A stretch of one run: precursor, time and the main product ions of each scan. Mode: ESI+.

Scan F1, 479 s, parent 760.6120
strong (>30%): 184.0738
medium (5-30%): 185.0770
weak (<5%): 186.0767

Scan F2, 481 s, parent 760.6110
strong (>30%): 184.0739
medium (5-30%): 185.0766

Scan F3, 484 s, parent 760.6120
strong (>30%): 184.0737
medium (5-30%): 185.0771
weak (<5%): 186.0783

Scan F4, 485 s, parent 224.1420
strong (>30%): 165.0547 121.0648 93.0699
medium (5-30%): 166.0585 125.0971 101.9500 79.0540 58.0654
weak (<5%): 182.9616 141.9351 137.9636 122.0688 119.0515 94.0713

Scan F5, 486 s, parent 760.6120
strong (>30%): 184.0745
medium (5-30%): 185.0771
weak (<5%): 186.0790 184.1099

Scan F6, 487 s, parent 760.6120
strong (>30%): 184.0737
medium (5-30%): 185.0767
weak (<5%): 186.0792

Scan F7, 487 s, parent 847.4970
strong (>30%): 184.0732

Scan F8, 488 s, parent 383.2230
strong (>30%): 327.1388 324.3254 267.1146
medium (5-30%): 368.3071 365.1365 343.1256 325.3207 281.1379 255.1053 200.9265 171.0050 121.1097 119.0528 105.0696

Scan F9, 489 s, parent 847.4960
strong (>30%): 589.4838 184.0754

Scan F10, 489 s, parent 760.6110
strong (>30%): 184.0741
medium (5-30%): 185.0766
weak (<5%): 184.1148

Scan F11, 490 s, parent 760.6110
strong (>30%): 184.0742
medium (5-30%): 185.0772
weak (<5%): 186.0771 184.1133

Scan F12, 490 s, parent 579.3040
strong (>30%): 353.2668
medium (5-30%): 354.2709
weak (<5%): 561.2625 395.2755 355.2722 341.0508 249.0040 230.9938

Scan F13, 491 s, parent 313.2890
strong (>30%): 257.2474 149.0231 109.1020 95.0860 85.1011 83.0855 81.0724 71.0854
medium (5-30%): 239.2344 234.9088 137.1321 97.1016 69.0702 57.0712

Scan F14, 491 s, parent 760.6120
strong (>30%): 184.0739
medium (5-30%): 185.0776
weak (<5%): 184.1129

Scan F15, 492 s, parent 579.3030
strong (>30%): 353.2666
medium (5-30%): 354.2700
weak (<5%): 561.2706 395.2793 355.2755 341.0498 249.0054 230.9936 149.0240 133.0880

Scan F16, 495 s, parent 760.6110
strong (>30%): 184.0738
medium (5-30%): 185.0769

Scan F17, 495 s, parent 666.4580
strong (>30%): 184.0740
medium (5-30%): 185.0760
weak (<5%): 186.0781 184.1125

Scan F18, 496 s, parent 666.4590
strong (>30%): 184.0738
medium (5-30%): 185.0760

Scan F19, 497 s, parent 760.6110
strong (>30%): 184.0741
medium (5-30%): 185.0770
weak (<5%): 186.0786 184.1124

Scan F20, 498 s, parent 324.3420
strong (>30%): 285.1026 284.2944
medium (5-30%): 307.2660 277.2104 229.1040 218.9944 173.0435 139.1078 135.0649 109.1011 107.0855 85.1007 81.0693

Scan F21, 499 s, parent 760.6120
strong (>30%): 184.0739
medium (5-30%): 185.0764
weak (<5%): 186.0779 184.1125

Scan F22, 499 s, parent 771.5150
strong (>30%): 184.0732
medium (5-30%): 757.5577 756.5579 630.5525 195.0008 185.0726 177.1111
weak (<5%): 629.5475 611.4751

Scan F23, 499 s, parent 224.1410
strong (>30%): 165.0547 121.0652 93.0698
medium (5-30%): 166.0593 101.9510 79.0540
weak (<5%): 182.9612 143.1175 122.0707 120.0540 119.0520 100.1113 60.0785 58.0648

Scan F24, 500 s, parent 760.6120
strong (>30%): 184.0737
medium (5-30%): 185.0770
weak (<5%): 184.1117

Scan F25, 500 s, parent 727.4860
strong (>30%): 727.4597
weak (<5%): 727.3725

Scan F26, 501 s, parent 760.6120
strong (>30%): 184.0743
medium (5-30%): 185.0770
weak (<5%): 186.0799 184.1139

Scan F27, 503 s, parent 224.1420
strong (>30%): 165.0548 121.0661 93.0702
medium (5-30%): 166.0594 100.1136 79.0554
weak (<5%): 143.9590 137.9626 122.0652 101.9498 94.0739 91.0548 60.0803 58.0650

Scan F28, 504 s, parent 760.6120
strong (>30%): 184.0739
medium (5-30%): 185.0775
weak (<5%): 184.1115

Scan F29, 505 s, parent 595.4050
strong (>30%): 579.4855 401.3217 133.0844 89.0602

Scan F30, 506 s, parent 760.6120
strong (>30%): 184.0740
medium (5-30%): 185.0776
weak (<5%): 186.0769 184.1124

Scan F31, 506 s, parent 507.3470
strong (>30%): 426.1419 425.1482 424.1467 371.1632 313.2751 195.0040
medium (5-30%): 489.2588 427.1451 415.2254 385.1130 384.1275 383.1234 372.1711 176.9904

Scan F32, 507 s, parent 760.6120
strong (>30%): 184.0740
medium (5-30%): 185.0767
weak (<5%): 719.3323 184.1117

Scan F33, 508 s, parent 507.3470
strong (>30%): 426.1416 425.1481 424.1432 415.2216 313.2728 195.0019
medium (5-30%): 489.2601 428.1320 427.1432 385.1157 371.1674 353.2695 269.0455 176.9936

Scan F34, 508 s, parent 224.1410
strong (>30%): 165.0552 121.0646
medium (5-30%): 166.0610 119.0494 93.0707 79.0548
weak (<5%): 122.0668 120.0548 101.9505 100.1129 91.0572 83.0905 60.0814 58.0658

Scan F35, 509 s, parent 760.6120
strong (>30%): 184.0739
medium (5-30%): 185.0770
weak (<5%): 719.3382 184.1118

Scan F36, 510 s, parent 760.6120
strong (>30%): 184.0741
medium (5-30%): 185.0764
weak (<5%): 719.3348 184.1113

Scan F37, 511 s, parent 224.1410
strong (>30%): 165.0556 93.0701
medium (5-30%): 166.0574 121.0664 79.0546
weak (<5%): 179.1214 122.0694 121.1046 119.0496 101.9500 100.1106 99.9703 94.0743 60.0814

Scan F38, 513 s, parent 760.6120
strong (>30%): 184.0740
medium (5-30%): 185.0766
weak (<5%): 719.3308 184.1115

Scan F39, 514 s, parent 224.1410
strong (>30%): 165.0545 121.0653 93.0703
medium (5-30%): 166.0571 79.0543
weak (<5%): 143.1187 141.9366 101.9496 100.1122 99.9674 94.0729 91.0535 77.0390 58.0661

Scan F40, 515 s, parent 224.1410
strong (>30%): 165.0557
medium (5-30%): 166.0604 121.0654 93.0709 79.0549
weak (<5%): 182.9630 137.9664 122.0689 119.0480 101.9489 100.1147 81.0709 60.0819 58.0642

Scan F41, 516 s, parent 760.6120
strong (>30%): 184.0739
medium (5-30%): 185.0761
weak (<5%): 719.3353 186.0769 184.1116

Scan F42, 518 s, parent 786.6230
strong (>30%): 184.0737
medium (5-30%): 185.0780
weak (<5%): 626.5656 625.4427 607.4413 371.1711

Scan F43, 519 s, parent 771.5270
strong (>30%): 610.4527 609.4493 184.0733
medium (5-30%): 756.5478 611.4558 591.4347
weak (<5%): 754.5444 754.5029 753.5003 630.5562 629.5477 607.4340 517.4002 195.0065

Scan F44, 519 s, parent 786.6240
strong (>30%): 184.0734
medium (5-30%): 185.0780
weak (<5%): 770.5013 627.4590 626.5735 626.4449 625.4410 610.4570 607.4395 605.4438 601.5089 371.1593

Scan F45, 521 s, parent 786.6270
strong (>30%): 184.0734
medium (5-30%): 625.4454 185.0769
weak (<5%): 772.5142 770.5403 626.5677 626.4628 607.4537 607.4288 527.3693 522.3558 371.1693

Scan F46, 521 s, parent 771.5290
strong (>30%): 610.4529 609.4504 184.0733
medium (5-30%): 756.5415 611.4562
weak (<5%): 753.4888 630.5547 629.5483 612.4540 607.4351 592.4484 591.4538 195.0037 185.0783

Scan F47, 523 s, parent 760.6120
strong (>30%): 184.0740
medium (5-30%): 185.0760
weak (<5%): 186.0780 184.1121

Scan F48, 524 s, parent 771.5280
strong (>30%): 610.4550 609.4507 184.0733
medium (5-30%): 756.5618 754.5374 611.4615 591.4440 425.2159 371.1624 195.0044
weak (<5%): 757.5588 756.5309 753.4977 517.4058

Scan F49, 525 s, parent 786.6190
strong (>30%): 184.0733
medium (5-30%): 185.0767
weak (<5%): 770.4902 769.4902 626.5682 626.4559 625.4371 607.4314 425.2164 387.1372 313.2711

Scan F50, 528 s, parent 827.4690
strong (>30%): 425.2148
medium (5-30%): 426.2188 184.0738
weak (<5%): 813.5397 812.5457 810.5204 794.5245 603.4625 427.2217 313.2747

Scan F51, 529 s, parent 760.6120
strong (>30%): 184.0740
medium (5-30%): 185.0764
weak (<5%): 186.0791 184.1126

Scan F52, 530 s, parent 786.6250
strong (>30%): 184.0739
medium (5-30%): 185.0771
weak (<5%): 625.4521 608.4343 607.4373 335.2561 275.1996 186.0790

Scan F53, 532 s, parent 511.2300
strong (>30%): 339.2885
medium (5-30%): 340.2932 155.0089
weak (<5%): 476.2849 475.2958 475.2722 471.3432 470.3322 469.3333 372.1650 371.1637 341.3004 265.2548 95.0860

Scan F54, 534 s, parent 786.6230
strong (>30%): 184.0735
medium (5-30%): 185.0767
weak (<5%): 625.4450 607.4330 349.2349 335.2599 275.2000 186.0781

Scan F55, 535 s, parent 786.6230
strong (>30%): 184.0735
medium (5-30%): 185.0765
weak (<5%): 770.5284 625.4449 608.4325 607.4390 275.1976 186.0804

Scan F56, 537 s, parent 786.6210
strong (>30%): 184.0739
medium (5-30%): 185.0781
weak (<5%): 625.4500 608.4340 607.4357

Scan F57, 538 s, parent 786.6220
strong (>30%): 184.0741
medium (5-30%): 185.0773
weak (<5%): 770.5342 626.4419 625.4474 608.4333 607.4385 347.2253 335.2568 273.1842

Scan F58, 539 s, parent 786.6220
strong (>30%): 184.0741
medium (5-30%): 185.0772
weak (<5%): 626.4451 625.4477 608.4418 607.4377 335.2597 273.1872 186.0786

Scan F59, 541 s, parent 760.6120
strong (>30%): 184.0738
medium (5-30%): 185.0767
weak (<5%): 186.0788 184.1123

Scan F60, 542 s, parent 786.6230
strong (>30%): 184.0738
medium (5-30%): 185.0775
weak (<5%): 770.5454 625.4396 607.4363 347.2211 273.1833 186.0776

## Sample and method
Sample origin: Camellia sinensis
Sample: material: green tea
Study: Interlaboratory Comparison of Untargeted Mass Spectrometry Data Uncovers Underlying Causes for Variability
